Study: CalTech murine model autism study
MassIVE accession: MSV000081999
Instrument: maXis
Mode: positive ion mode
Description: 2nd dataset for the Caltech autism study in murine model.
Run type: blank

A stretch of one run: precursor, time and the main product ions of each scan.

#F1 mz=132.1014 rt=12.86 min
78.9986,"71"
86.0972,"72"
87.9995,"18"
97.0100,"49"
100.0111,"49"
101.0101,"51"
110.0882,"35"
111.0197,"38"
112.0147,"98"
116.9728,"55"
120.0241,"71"
121.9628,"49"
132.1051,"100"

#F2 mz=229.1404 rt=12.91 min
82.9437,"8"
118.9646,"5"
119.9714,"4"
121.9742,"8"
129.9791,"6"
135.0930,"6"
142.9862,"4"
143.9791,"6"
145.9522,"4"
146.0843,"7"
151.1103,"6"
163.9660,"5"
174.9538,"4"
182.8909,"5"
183.9853,"3"
187.9859,"9"
188.9818,"5"
190.1230,"8"
199.0146,"4"
211.1321,"6"
214.1205,"4"
227.1084,"3"
229.1399,"100"

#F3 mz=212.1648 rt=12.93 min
82.9451,"15"
85.1014,"10"
122.9170,"7"
129.9829,"8"
130.0874,"67"
131.0816,"7"
149.9471,"13"
170.1916,"18"
179.1021,"7"
195.1230,"7"
197.1110,"6"
212.1610,"100"

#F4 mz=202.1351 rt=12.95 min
82.9449,"15"
83.0511,"9"
96.0800,"14"
120.0582,"100"
121.0985,"7"
128.9593,"11"
130.9708,"7"
135.9881,"5"
140.9956,"10"
142.0702,"10"
145.9874,"11"
149.0332,"7"
151.9853,"11"
160.1126,"11"
174.9995,"8"
179.9823,"13"
197.9823,"12"
200.2381,"9"
202.1380,"75"

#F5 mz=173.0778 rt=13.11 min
149.9374,"7"
158.9570,"7"
173.0771,"100"

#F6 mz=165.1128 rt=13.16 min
80.9450,"16"
83.0587,"10"
124.0875,"63"
137.9815,"9"
147.9775,"6"
165.1109,"100"

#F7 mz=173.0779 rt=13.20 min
132.0635,"9"
148.9751,"6"
167.9486,"8"
169.9468,"10"
173.0771,"100"

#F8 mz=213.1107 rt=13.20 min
80.9474,"5"
83.0876,"6"
84.0804,"10"
130.0861,"63"
132.0881,"5"
135.9973,"5"
149.9354,"10"
153.1608,"12"
157.1048,"4"
171.1933,"5"
172.9554,"4"
173.0945,"5"
174.1164,"3"
197.0926,"4"
213.1106,"100"

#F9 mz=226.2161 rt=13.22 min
90.9759,"28"
107.9661,"9"
114.9517,"7"
117.9784,"9"
127.9749,"7"
137.1041,"11"
143.9601,"13"
145.9511,"9"
158.9622,"9"
161.9721,"53"
162.9696,"7"
163.9658,"11"
165.1098,"9"
179.9833,"24"
182.0239,"5"
184.2083,"22"
184.9823,"43"
185.1024,"5"
191.9759,"11"
209.0277,"8"
226.2141,"100"

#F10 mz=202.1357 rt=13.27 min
82.9453,"15"
120.0573,"100"
121.0615,"9"
122.0535,"19"
133.9597,"7"
137.9638,"5"
142.1556,"3"
156.9877,"17"
159.0894,"7"
161.9771,"12"
162.9119,"11"
177.9855,"8"
179.9828,"7"
187.1066,"5"
187.1268,"7"

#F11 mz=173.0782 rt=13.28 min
91.0307,"10"
132.9875,"7"
133.9299,"11"
173.0778,"100"

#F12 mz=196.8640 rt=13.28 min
80.9475,"100"
83.0868,"5"
95.0848,"12"
137.0931,"6"
138.0588,"7"
138.9083,"5"
168.1196,"9"
183.0981,"5"

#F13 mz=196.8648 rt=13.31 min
80.9470,"100"
125.0825,"8"
154.1071,"7"
196.8630,"6"

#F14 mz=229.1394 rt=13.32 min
90.9772,"6"
119.9716,"11"
129.9716,"5"
134.0149,"4"
158.9763,"4"
168.0660,"5"
183.9673,"4"
186.9708,"6"
187.0547,"5"
187.1206,"5"
189.1076,"3"
202.0720,"4"
205.9921,"4"
210.1443,"5"
211.1242,"10"
229.1405,"100"

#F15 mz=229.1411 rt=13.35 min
80.9495,"11"
115.9609,"10"
118.9668,"14"
119.9731,"9"
129.9622,"9"
130.9719,"9"
145.9514,"9"
163.9637,"25"
164.9668,"8"
181.9714,"8"
187.9778,"9"
188.9755,"11"
211.1258,"12"
212.1325,"14"
212.2417,"7"
229.1390,"100"

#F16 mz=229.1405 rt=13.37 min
117.0703,"10"
119.9753,"7"
134.9979,"5"
142.9892,"7"
145.9494,"8"
145.9669,"8"
148.0815,"8"
149.0721,"7"
149.0959,"7"
161.0148,"6"
164.9654,"15"
186.9833,"7"
187.9869,"12"
189.1158,"7"
208.9617,"8"
211.1321,"8"
229.1414,"100"

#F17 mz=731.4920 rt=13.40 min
82.9455,"3"
172.0335,"4"
254.8205,"3"
331.1149,"3"
354.2173,"3"
398.1819,"3"
409.8853,"3"
427.8702,"3"
459.2406,"3"
488.6744,"3"
533.3388,"3"
551.3348,"4"
663.4576,"5"
685.4319,"7"
686.1741,"3"
686.4407,"79"
686.9622,"4"
687.4412,"100"
688.2935,"3"
688.3406,"3"
688.4440,"19"
689.4443,"5"
704.4470,"3"
727.4803,"9"
727.7411,"4"
727.9767,"13"
728.4877,"7"
731.4922,"44"

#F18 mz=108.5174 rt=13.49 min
93.0554,"88"
97.5084,"100"
98.5124,"100"

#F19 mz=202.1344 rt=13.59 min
82.9476,"13"
120.0555,"100"
121.0556,"6"
132.9616,"6"
133.9761,"30"
135.9879,"6"
138.0918,"9"
142.1567,"9"
145.0779,"8"
145.9839,"6"
151.9863,"7"
156.9824,"9"
162.1048,"10"
178.9617,"11"
183.9641,"10"
197.9853,"7"
198.9825,"7"
202.1362,"66"

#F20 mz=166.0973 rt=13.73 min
121.9750,"6"
124.0894,"45"
125.0672,"14"
125.0904,"16"
148.0854,"12"
149.0815,"8"
166.0995,"100"

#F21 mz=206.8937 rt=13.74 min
80.9475,"100"
123.0404,"7"
138.9089,"9"
149.0906,"9"
166.1061,"18"
174.1157,"9"
189.1133,"8"
206.8917,"14"

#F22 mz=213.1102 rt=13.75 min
80.9493,"8"
96.9205,"3"
111.0387,"7"
130.0864,"88"
131.0685,"7"
131.0879,"8"
149.9342,"7"
153.1624,"6"
170.1722,"5"
173.1080,"6"
199.1076,"10"
213.1129,"100"

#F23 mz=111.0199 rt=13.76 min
106.0172,"100"

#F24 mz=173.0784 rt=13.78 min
87.0445,"6"
87.9771,"4"
88.0756,"5"
131.9284,"4"
133.0894,"3"
149.9375,"11"
151.9457,"4"
173.0781,"100"

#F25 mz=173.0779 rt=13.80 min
85.0765,"10"
86.0613,"11"
87.0427,"8"
128.0628,"8"
148.0855,"8"
148.9834,"10"
149.9403,"16"
173.0780,"100"

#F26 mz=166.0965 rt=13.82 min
83.0602,"49"
84.0636,"28"
96.9169,"17"
107.9681,"28"
122.0937,"47"
139.1214,"34"
148.0872,"100"

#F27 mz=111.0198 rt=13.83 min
79.0403,"31"
88.0037,"59"
97.0099,"100"
97.9922,"47"
100.0122,"41"
106.0125,"31"
111.0195,"39"

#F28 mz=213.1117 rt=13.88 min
97.0990,"8"
130.0844,"100"
130.1389,"3"
130.9981,"3"
131.0910,"17"
153.1649,"5"
154.0972,"4"
154.9909,"6"
170.1884,"16"
176.2124,"3"
188.9762,"7"
197.1257,"8"
213.1121,"92"

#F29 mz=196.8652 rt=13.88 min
80.9474,"100"
82.9431,"28"
154.1592,"6"
175.9889,"14"
195.1110,"11"

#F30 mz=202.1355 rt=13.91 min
80.9468,"6"
82.9444,"4"
120.0565,"100"
122.0558,"6"
133.9730,"22"
142.1619,"13"
143.0932,"7"
151.9697,"4"
155.9714,"4"
158.0660,"8"
159.0786,"8"
161.0949,"11"
171.1023,"8"
179.9766,"8"
184.9858,"9"
202.1358,"56"

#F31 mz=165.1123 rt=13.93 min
80.9475,"6"
83.0609,"26"
107.0579,"8"
119.9752,"7"
121.9720,"4"
124.0872,"33"
145.9563,"11"
148.0891,"16"
149.0832,"8"
165.1112,"100"

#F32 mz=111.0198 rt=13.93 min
88.0031,"63"
96.9441,"58"
97.0111,"52"
98.0063,"62"
106.0126,"100"
106.0952,"25"

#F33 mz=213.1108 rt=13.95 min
80.9472,"6"
107.8998,"4"
123.1078,"8"
130.0843,"100"
131.0287,"8"
131.0859,"8"
132.0941,"5"
153.1614,"5"
165.9586,"8"
170.1915,"11"
213.1100,"99"

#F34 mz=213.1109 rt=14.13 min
82.9446,"7"
85.0476,"6"
111.1154,"4"
130.0854,"100"
131.0881,"11"
131.9325,"6"
145.0378,"6"
154.1641,"8"
170.1901,"6"
171.0939,"8"
199.1047,"9"
213.1132,"92"

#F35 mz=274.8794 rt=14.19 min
80.9477,"100"
107.9631,"13"
138.1348,"9"
158.9627,"10"
190.9684,"9"
202.0473,"16"
206.8925,"17"
216.9250,"20"
218.9188,"10"
233.1217,"12"
251.8608,"7"
273.0913,"9"
273.1319,"7"

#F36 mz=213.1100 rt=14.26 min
82.9426,"6"
84.0783,"4"
119.0625,"8"
128.1139,"8"
130.0871,"100"
131.0910,"16"
133.9037,"8"
170.1954,"5"
186.0754,"4"

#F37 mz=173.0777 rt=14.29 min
97.0981,"14"
148.9750,"12"
149.9378,"8"
151.9424,"8"
173.0775,"100"

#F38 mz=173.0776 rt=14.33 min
87.0461,"6"
129.9907,"8"
131.0898,"4"
133.1602,"5"
145.0902,"4"
148.9724,"11"
151.9330,"6"
173.0788,"100"

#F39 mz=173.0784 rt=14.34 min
87.0448,"8"
131.9252,"4"
131.9780,"6"
148.9718,"5"
149.9411,"9"
150.9429,"5"
151.9368,"16"
173.0756,"100"

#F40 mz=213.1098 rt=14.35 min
83.0834,"7"
97.0987,"6"
99.9457,"9"
130.0858,"100"
131.0934,"7"
137.9474,"6"
149.9396,"7"
170.1935,"13"
173.0926,"3"
213.1104,"64"

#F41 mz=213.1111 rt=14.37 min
130.0862,"100"
131.0915,"4"
132.0910,"5"
153.1633,"8"
160.1998,"9"
170.0824,"5"
170.1945,"22"
172.1842,"4"
179.0940,"4"
198.0909,"4"
213.1103,"83"

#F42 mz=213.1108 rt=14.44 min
83.0862,"21"
119.0600,"4"
130.0859,"100"
153.1620,"10"
165.0678,"8"
170.1931,"12"
172.0882,"8"
172.8759,"7"
172.9618,"9"
195.1184,"8"
211.2551,"5"
213.1096,"82"

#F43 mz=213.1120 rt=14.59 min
83.0872,"9"
97.1015,"6"
129.0577,"8"
130.0541,"6"
130.0862,"100"
131.0912,"15"
131.9268,"4"
134.0980,"5"
153.1387,"4"
153.1571,"6"
170.0377,"5"
170.1914,"9"
171.1140,"4"
171.1890,"6"
198.0997,"7"
213.1120,"76"

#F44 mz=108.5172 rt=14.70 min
77.9978,"27"
86.0062,"45"
87.0029,"19"
91.0042,"24"
92.9456,"20"
95.0123,"100"
96.0067,"79"
97.0132,"56"
97.9510,"15"
98.0128,"49"
100.0140,"15"
104.8859,"26"
106.0157,"23"

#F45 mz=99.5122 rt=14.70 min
74.9312,"3"
78.0010,"5"
78.9997,"22"
79.9978,"5"
83.9964,"7"
87.0041,"50"
88.0044,"64"
96.0087,"31"
97.0099,"100"
98.0063,"21"

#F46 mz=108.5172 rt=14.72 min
78.9979,"8"
86.0064,"61"
87.0034,"100"
88.0017,"13"
89.0095,"8"
91.9537,"9"
95.0111,"24"
96.0096,"39"
97.0080,"17"
97.9469,"14"
98.0128,"76"
99.0156,"8"
106.0157,"9"
107.0153,"7"

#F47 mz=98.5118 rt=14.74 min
77.9979,"11"
78.0159,"5"
79.8921,"3"
86.0060,"6"
87.0036,"100"
88.0045,"24"
88.9537,"2"
89.0103,"3"
89.9159,"4"
90.9462,"4"
93.0045,"3"
96.0093,"60"
97.0096,"63"

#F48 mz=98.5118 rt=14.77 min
78.0020,"8"
82.9968,"2"
86.0054,"4"
87.0040,"100"
88.0036,"24"
88.0228,"4"
90.9459,"3"
95.0083,"4"
96.0094,"61"
96.0844,"2"
97.0090,"24"

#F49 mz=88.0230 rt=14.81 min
86.0062,"100"

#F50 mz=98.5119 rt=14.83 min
77.9992,"6"
86.0073,"6"
87.0041,"100"
87.0314,"1"
88.0067,"2"
88.0244,"3"
88.9990,"1"
90.0093,"1"
90.9469,"3"
95.0114,"4"
96.0093,"68"
97.0108,"4"

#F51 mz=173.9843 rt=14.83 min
84.9603,"33"
90.8991,"19"
100.9423,"17"
111.9886,"17"
121.9716,"14"
126.9644,"18"
127.0867,"12"
129.9935,"13"
131.9295,"99"
132.9574,"90"
133.0105,"12"
133.9292,"47"
141.9600,"27"
142.9533,"12"
142.9747,"14"
149.9398,"97"
150.9719,"52"
151.9379,"76"
151.9864,"34"
155.9775,"74"
156.9764,"20"
157.9745,"22"
159.9749,"36"
160.9897,"17"
162.9839,"11"
167.9490,"20"
169.9494,"18"
173.9829,"100"
